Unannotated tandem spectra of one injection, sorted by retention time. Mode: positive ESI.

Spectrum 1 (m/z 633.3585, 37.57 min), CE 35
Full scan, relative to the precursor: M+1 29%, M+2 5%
strong (>30%): 615.3897 502.2869 501.2456 484.2859 483.3324 245.1709
medium (5-30%): 624.1973 614.5067 597.3234 485.2869

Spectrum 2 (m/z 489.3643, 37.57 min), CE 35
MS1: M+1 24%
strong (>30%): 480.8844 472.1908 409.3269
medium (5-30%): 481.7507 468.0580 432.7224 400.2349 361.2111 320.2373 230.1001

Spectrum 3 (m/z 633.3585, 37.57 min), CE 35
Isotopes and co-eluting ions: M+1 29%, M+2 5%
strong (>30%): 625.6472 624.9113 617.2531 616.2332 560.2745 503.3465 502.3438 486.3521 485.2371 484.3685

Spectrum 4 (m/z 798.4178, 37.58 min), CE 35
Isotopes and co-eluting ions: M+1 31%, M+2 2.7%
strong (>30%): 556.3394 555.3005 538.2908
medium (5-30%): 781.4382 568.3168 539.3371 527.2484 455.3225 454.2522 244.2063

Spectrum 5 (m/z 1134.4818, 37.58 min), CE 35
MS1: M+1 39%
strong (>30%): 1003.4832 985.4458 984.5454
medium (5-30%): 1116.4735 1115.4598 1002.6029 986.4717 968.3878 967.4055 876.3674

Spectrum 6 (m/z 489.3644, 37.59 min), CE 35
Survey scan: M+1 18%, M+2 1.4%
strong (>30%): 472.3839 409.3443 361.2716 245.1160
medium (5-30%): 480.8038 416.7091 372.9037 246.1838 230.0578 173.1096

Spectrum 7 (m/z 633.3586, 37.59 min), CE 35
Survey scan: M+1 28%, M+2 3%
strong (>30%): 624.9146 616.3696 503.2339 485.2794 484.1934 246.2086 245.1405
medium (5-30%): 617.5652 521.5604 483.3125

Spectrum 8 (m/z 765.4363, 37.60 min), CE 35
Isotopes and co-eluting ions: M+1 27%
strong (>30%): 748.1971 747.5686 746.7886 705.7305 699.4000 692.8400 656.8663 626.9930 626.3685 245.1807

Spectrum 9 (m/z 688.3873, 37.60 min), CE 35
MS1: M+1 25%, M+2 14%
strong (>30%): 670.3716 556.3029 462.2094
medium (5-30%): 671.4295 669.5534 538.2342 455.3865 444.2573 443.1851 349.1607

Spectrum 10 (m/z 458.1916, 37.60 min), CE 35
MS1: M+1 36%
strong (>30%): 277.0821
medium (5-30%): 448.5494 440.2472 344.3971 249.1830
weak (<5%): 327.1497 242.1100

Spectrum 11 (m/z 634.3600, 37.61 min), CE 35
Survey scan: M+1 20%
strong (>30%): 625.0226 616.3739 574.3394 503.3116 485.2059
medium (5-30%): 619.0662 617.3875 568.2304 512.3675 484.3918

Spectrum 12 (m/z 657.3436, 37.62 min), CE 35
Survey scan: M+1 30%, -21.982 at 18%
strong (>30%): 473.2825 413.1478 245.1366
medium (5-30%): 639.3646 638.5701 540.2824 385.1851 356.2443 300.2112
weak (<5%): 358.3123

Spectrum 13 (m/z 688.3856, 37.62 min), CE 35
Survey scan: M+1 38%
strong (>30%): 670.4080 556.3314 462.2714 444.2859
medium (5-30%): 671.4016 669.7039 538.3210 455.3484 443.0910 349.1822

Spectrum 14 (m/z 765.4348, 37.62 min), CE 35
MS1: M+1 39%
strong (>30%): 747.3864 729.8069 673.4672
medium (5-30%): 756.1358 748.4976 690.4549 659.1016 650.3825 617.0616 401.3841

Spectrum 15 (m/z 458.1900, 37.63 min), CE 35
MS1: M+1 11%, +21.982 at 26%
strong (>30%): 277.1378
medium (5-30%): 440.2351 249.0812
weak (<5%): 448.6546 341.2440 327.1270 260.2042 242.1888

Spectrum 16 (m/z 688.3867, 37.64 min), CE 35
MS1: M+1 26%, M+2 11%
strong (>30%): 670.3278 556.2829 462.3431
medium (5-30%): 671.4415 538.3082 455.3481 444.2598 443.2122 349.1865 331.0781

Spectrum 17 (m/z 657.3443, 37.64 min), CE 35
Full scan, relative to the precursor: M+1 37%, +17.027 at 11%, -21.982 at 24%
strong (>30%): 473.3452 413.2051 245.0911
medium (5-30%): 647.8152 639.3787 540.3865 456.2327 385.1940 356.2418 300.1360

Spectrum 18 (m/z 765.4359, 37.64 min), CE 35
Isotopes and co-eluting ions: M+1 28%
strong (>30%): 747.4962
medium (5-30%): 751.5643 748.7481 690.7075 637.4031 636.6229 558.6870 537.6236 477.9630 475.2197

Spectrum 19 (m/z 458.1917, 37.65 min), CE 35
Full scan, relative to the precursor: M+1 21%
strong (>30%): 277.1309
medium (5-30%): 448.5045 440.2554 249.0787

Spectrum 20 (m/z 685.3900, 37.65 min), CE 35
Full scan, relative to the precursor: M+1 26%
strong (>30%): 667.4774 444.2656
medium (5-30%): 668.3994 666.8547 650.4957 554.3434 469.4295 468.4396 452.2712 313.1856

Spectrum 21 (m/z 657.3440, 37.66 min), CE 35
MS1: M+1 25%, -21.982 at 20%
strong (>30%): 473.3569 413.2382 245.0923
medium (5-30%): 647.7186 639.4384 638.6511 540.3663 510.3853 385.3140 300.1685

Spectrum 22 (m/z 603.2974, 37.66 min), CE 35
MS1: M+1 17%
strong (>30%): 586.3036 585.5723 472.0806
medium (5-30%): 584.7352 568.3356 558.3207 528.1644 473.2014 375.2385 357.2186

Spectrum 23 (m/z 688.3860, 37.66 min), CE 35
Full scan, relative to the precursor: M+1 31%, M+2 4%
strong (>30%): 671.4001 670.4133 557.3146 556.2910 462.2608 444.2881
medium (5-30%): 538.2847 455.2414 443.2133 349.1685

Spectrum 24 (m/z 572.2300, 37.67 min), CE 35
strong (>30%): 553.4101 469.2296 425.1713 391.2412
medium (5-30%): 562.4533 554.4008 469.9821 326.0915 311.0630 262.1796

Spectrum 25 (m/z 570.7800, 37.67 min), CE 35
strong (>30%): 552.8185 468.8534
medium (5-30%): 561.6769 512.4057 477.8472 400.9633
weak (<5%): 560.7236 344.2114 343.1939

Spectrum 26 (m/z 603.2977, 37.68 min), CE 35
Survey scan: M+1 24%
strong (>30%): 586.3166 585.5036 472.1407
medium (5-30%): 584.6512 568.2045 558.3918 537.3681 528.3271 375.2496 358.2033

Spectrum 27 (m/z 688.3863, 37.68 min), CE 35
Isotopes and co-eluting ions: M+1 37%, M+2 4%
strong (>30%): 671.3792 670.3847 556.2849 462.2557
medium (5-30%): 557.3925 538.2314 455.3300 444.2821 443.1454 349.1564

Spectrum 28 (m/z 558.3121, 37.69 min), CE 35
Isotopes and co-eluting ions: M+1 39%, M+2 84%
strong (>30%): 540.3665 439.2726
medium (5-30%): 539.6171 452.2897 411.2531 355.1906 348.2166 330.2293 326.2336 228.9794

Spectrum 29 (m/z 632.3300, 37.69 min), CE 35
strong (>30%): 501.2693 483.2610
medium (5-30%): 615.3448 614.2984 597.3118 596.3586 500.6611 484.2844 465.9196 455.3290

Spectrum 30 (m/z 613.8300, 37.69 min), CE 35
strong (>30%): 604.2555 596.4167 595.3876 496.3158 415.3461 401.2538 369.2529 286.2220
medium (5-30%): 605.1393 498.4460

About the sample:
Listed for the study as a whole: food metagenome, blank sample
MS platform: LTQ-FT (Thermo Fisher Scientific)
This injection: food: Natto; organism: food metagenome
Data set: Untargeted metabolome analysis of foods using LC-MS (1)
